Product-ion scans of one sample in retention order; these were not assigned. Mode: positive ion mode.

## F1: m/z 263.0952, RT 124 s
intense (50-100%): 263.093
faint (0-15%): 102.005 147.077 172.968 191.049 195.059 201.008 201.120 221.012 223.066 232.083 238.914 245.876 261.127

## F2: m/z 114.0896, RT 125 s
intense (50-100%): 114.089
moderate (15-50%): 90.946
faint (0-15%): 79.053 100.942

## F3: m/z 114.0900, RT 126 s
intense (50-100%): 114.089
moderate (15-50%): 90.945
faint (0-15%): 97.056 111.972

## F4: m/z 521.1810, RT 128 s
intense (50-100%): 521.181
moderate (15-50%): 301.085 321.100 330.111
faint (0-15%): 143.067 203.083 217.032 239.064 252.988 269.033 292.087 313.102 328.025 337.077 387.040 426.937 431.746 512.259

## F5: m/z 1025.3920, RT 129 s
intense (50-100%): 1025.402
moderate (15-50%): 521.183
faint (0-15%): 221.104 238.068 405.104 456.054 521.687 525.175 610.908 626.256 641.204 734.092 740.985 802.601 826.250 855.784 889.519 987.754

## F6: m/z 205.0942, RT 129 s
intense (50-100%): 188.069
moderate (15-50%): 146.059
faint (0-15%): 118.065 119.064 124.156 130.059 132.079 142.062 143.074 144.076 147.081 160.091 164.119 169.902 170.059 180.989 189.069 205.095

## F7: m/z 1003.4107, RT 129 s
intense (50-100%): 143.069 203.089 221.101 383.152
moderate (15-50%): 185.077 384.157 603.246
faint (0-15%): 97.024 145.048 163.059 173.079 222.104 223.108 279.145 325.110 401.158 441.194 442.209

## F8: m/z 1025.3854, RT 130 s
intense (50-100%): 1025.393
faint (0-15%): 143.069 145.072 203.096 218.073 222.106 240.066 244.095 383.158 405.133 482.469 563.464 567.187 625.211 731.162 755.475 787.288 845.327

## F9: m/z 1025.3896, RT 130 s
intense (50-100%): 1025.393
faint (0-15%): 143.070 203.088 224.954 229.104 241.077 449.950 509.093 583.224 593.671 622.019 625.238 631.504 637.644 712.749 805.302 845.338 856.454

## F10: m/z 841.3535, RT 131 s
intense (50-100%): 143.068 185.079 203.089 221.100 279.143 383.157
moderate (15-50%): 145.047
faint (0-15%): 97.027 98.028 113.057 203.067 204.095 222.103 333.137 399.101 433.095 441.187 644.017

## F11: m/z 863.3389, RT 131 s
intense (50-100%): 863.341
faint (0-15%): 138.103 195.928 203.093 337.000 342.971 431.035 440.143 482.207 496.280 583.305 643.282 683.281 689.604 698.699 785.464 803.322 861.332

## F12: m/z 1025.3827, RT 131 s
intense (50-100%): 1025.389
faint (0-15%): 253.041 310.919 311.019 389.133 401.088 411.128 441.216 460.270 625.232 679.132 679.997 701.271 757.184 823.245 862.048 885.030 908.241

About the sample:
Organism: Homo sapiens
Instrument: maXis impact HD
Method: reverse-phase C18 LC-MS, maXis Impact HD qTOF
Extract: 90% ethanol-water
Material: stool (fecal swab)
Study: American Gut Phase 1 - Metabolomics
